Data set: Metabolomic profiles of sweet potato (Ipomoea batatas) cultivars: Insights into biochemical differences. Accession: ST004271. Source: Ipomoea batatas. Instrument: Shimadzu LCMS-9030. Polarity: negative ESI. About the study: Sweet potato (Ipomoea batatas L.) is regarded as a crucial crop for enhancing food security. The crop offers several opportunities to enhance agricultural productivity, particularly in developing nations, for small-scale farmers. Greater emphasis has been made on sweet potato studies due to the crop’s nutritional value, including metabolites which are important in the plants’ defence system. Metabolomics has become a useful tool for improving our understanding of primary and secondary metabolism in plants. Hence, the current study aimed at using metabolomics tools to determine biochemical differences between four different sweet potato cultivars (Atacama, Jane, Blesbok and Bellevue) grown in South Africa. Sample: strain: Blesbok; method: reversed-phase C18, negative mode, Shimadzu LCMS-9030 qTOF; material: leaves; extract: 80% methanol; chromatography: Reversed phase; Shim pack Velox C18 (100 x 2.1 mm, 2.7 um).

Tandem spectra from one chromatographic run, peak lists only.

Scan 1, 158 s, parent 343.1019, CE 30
(137.063,433)
(181.049,1000)
(250.413,203)

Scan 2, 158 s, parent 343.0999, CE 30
(137.059,1000)
(181.050,833)

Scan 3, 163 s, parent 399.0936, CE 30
(135.045,1000)

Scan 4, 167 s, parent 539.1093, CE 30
(241.002,1000)
(377.058,317)
(539.112,734)

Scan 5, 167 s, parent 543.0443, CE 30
(343.046,1000)
(393.695,315)

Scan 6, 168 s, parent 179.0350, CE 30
(135.046,1000)

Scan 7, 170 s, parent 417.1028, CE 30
(152.011,1000)

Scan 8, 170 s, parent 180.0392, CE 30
(136.046,1000)

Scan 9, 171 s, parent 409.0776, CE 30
(135.044,298)
(157.024,203)
(179.036,396)
(201.016,1000)

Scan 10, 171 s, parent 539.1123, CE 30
(241.005,984)
(383.098,771)
(539.111,1000)

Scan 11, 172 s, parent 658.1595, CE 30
(191.054,1000)
(192.996,863)

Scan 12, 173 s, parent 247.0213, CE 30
(107.050,123)
(134.038,166)
(135.045,1000)
(201.602,31)

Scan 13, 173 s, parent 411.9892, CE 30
(322.999,1000)
(324.009,998)

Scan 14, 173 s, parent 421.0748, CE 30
(135.046,546)
(179.035,348)
(191.056,341)
(201.017,718)
(375.070,1000)

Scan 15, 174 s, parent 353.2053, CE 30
(127.040,21)
(135.045,74)
(161.026,23)
(173.045,71)
(179.035,23)
(191.056,1000)
(191.130,22)

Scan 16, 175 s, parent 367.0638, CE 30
(133.026,91)
(279.084,1000)
(323.072,306)
(367.065,354)

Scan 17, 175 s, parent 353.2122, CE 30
(111.045,25)
(127.039,44)
(135.044,81)
(173.045,75)
(179.035,24)
(191.056,1000)
(191.137,26)

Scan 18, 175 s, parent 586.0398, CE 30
(291.971,532)
(395.989,463)
(411.989,297)
(424.012,1000)

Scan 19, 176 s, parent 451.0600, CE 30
(191.056,1000)

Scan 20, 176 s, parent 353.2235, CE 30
(127.040,32)
(135.045,89)
(161.024,20)
(173.045,60)
(179.035,27)
(191.056,1000)
(191.140,25)
(191.149,20)

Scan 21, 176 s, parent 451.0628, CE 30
(191.056,1000)

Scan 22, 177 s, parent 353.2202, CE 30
(127.039,38)
(135.045,84)
(173.045,68)
(179.034,32)
(191.056,1000)
(191.153,21)

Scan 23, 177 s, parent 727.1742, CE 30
(191.056,1000)
(353.086,249)
(375.073,92)

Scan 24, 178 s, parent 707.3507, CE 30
(173.045,140)
(179.035,111)
(191.056,1000)
(191.140,58)
(353.089,430)

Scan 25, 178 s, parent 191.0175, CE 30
(109.029,1000)
(111.044,696)

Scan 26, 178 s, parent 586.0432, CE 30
(250.965,243)
(291.970,495)
(351.003,98)
(378.006,328)
(393.976,478)
(411.989,437)
(412.996,211)
(424.010,1000)
(473.728,82)

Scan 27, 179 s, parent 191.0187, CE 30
(127.040,1000)

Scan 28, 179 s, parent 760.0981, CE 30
(407.008,593)
(408.013,431)
(553.064,473)
(598.064,1000)
(760.099,729)

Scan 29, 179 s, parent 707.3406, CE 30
(135.045,20)
(173.045,145)
(179.035,127)
(191.056,1000)
(191.137,25)
(191.149,26)
(353.088,418)
(353.204,20)

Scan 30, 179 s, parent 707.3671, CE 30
(173.045,150)
(179.035,113)
(191.056,1000)
(191.140,43)
(353.088,414)

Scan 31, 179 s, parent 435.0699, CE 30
(191.056,1000)

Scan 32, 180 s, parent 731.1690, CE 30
(375.070,875)
(376.073,981)
(377.076,1000)

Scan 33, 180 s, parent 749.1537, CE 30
(375.070,1000)

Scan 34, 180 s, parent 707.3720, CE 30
(135.045,24)
(173.045,189)
(179.035,118)
(191.056,1000)
(191.149,22)
(353.088,409)

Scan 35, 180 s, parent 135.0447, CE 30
(134.037,1000)
(135.046,217)

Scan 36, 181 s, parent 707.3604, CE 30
(173.045,168)
(179.035,115)
(191.056,1000)
(191.140,27)
(191.149,22)
(353.088,395)

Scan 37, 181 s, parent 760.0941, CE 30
(407.008,485)
(408.013,456)
(553.065,436)
(598.067,1000)
(760.098,450)

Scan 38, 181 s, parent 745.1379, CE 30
(391.044,1000)

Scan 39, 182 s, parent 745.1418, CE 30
(179.034,71)
(353.086,83)
(391.043,1000)

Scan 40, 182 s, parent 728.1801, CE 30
(191.056,1000)
(353.089,350)
(354.093,260)

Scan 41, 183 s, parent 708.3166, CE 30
(173.045,176)
(174.049,40)
(179.035,119)
(180.038,38)
(191.056,1000)
(191.133,32)
(191.150,26)
(192.059,270)
(353.088,281)
(354.092,288)

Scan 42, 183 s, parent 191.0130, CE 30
(109.029,1000)

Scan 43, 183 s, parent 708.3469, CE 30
(173.045,172)
(174.049,37)
(179.035,114)
(180.038,57)
(191.056,1000)
(191.135,26)
(192.059,269)
(353.088,308)
(354.092,289)

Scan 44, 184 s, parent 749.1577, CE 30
(375.070,1000)
(705.953,69)

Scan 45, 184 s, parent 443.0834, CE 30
(173.043,158)
(191.056,1000)

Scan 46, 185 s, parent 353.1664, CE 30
(127.039,36)
(135.045,132)
(161.024,21)
(173.045,75)
(179.035,42)
(191.056,1000)

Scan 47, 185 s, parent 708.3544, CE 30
(135.045,22)
(173.045,166)
(174.048,45)
(179.035,114)
(180.039,54)
(191.056,1000)
(191.152,29)
(192.059,299)
(353.088,270)
(354.091,244)

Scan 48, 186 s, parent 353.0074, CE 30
(127.039,38)
(135.045,127)
(173.045,70)
(179.035,38)
(191.056,1000)

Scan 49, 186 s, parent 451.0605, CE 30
(135.045,53)
(191.056,1000)
(358.069,24)

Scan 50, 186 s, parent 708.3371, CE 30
(173.045,172)
(174.049,47)
(179.035,122)
(180.037,46)
(191.056,1000)
(191.136,24)
(192.059,302)
(353.088,270)
(354.091,263)

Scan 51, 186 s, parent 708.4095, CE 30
(173.045,170)
(174.049,51)
(179.035,116)
(180.038,41)
(191.056,1000)
(191.131,22)
(191.150,24)
(192.059,304)
(353.088,262)
(354.093,239)

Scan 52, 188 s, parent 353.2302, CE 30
(111.045,20)
(127.040,37)
(135.045,124)
(173.045,77)
(179.035,40)
(191.056,1000)

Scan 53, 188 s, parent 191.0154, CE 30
(108.020,1000)
(109.030,850)
(127.041,853)

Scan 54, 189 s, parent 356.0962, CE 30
(191.055,967)
(192.059,516)
(193.061,495)
(194.064,1000)

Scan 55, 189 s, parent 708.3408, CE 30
(173.045,179)
(174.048,47)
(179.035,104)
(180.038,43)
(191.056,1000)
(191.139,28)
(192.060,285)
(353.088,309)
(354.092,291)

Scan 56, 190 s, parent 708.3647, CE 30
(173.045,177)
(174.048,48)
(179.035,106)
(180.038,45)
(191.056,1000)
(191.138,32)
(192.059,299)
(353.088,260)
(354.091,263)

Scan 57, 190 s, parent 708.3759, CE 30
(135.045,25)
(173.045,191)
(174.049,60)
(179.035,109)
(180.038,45)
(191.056,1000)
(192.059,299)
(353.088,255)
(354.091,255)

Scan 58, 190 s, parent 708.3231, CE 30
(135.045,21)
(173.045,164)
(174.048,51)
(179.035,108)
(180.039,59)
(191.056,1000)
(192.059,282)
(353.088,294)
(354.091,293)

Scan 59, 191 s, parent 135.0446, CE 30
(134.037,1000)
(135.045,689)

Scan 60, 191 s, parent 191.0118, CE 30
(108.022,745)
(109.029,1000)
(111.045,497)
(127.039,562)

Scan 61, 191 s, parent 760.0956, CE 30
(346.010,135)
(362.013,161)
(406.002,189)
(407.007,660)
(408.017,768)
(425.017,115)
(436.038,148)
(524.046,193)
(552.061,209)
(553.065,523)
(598.062,1000)
(760.095,877)

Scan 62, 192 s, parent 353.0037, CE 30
(127.040,42)
(135.045,157)
(173.045,88)
(179.035,49)
(191.056,1000)

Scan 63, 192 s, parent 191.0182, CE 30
(108.022,629)
(109.029,1000)
(127.041,687)
(182.849,281)
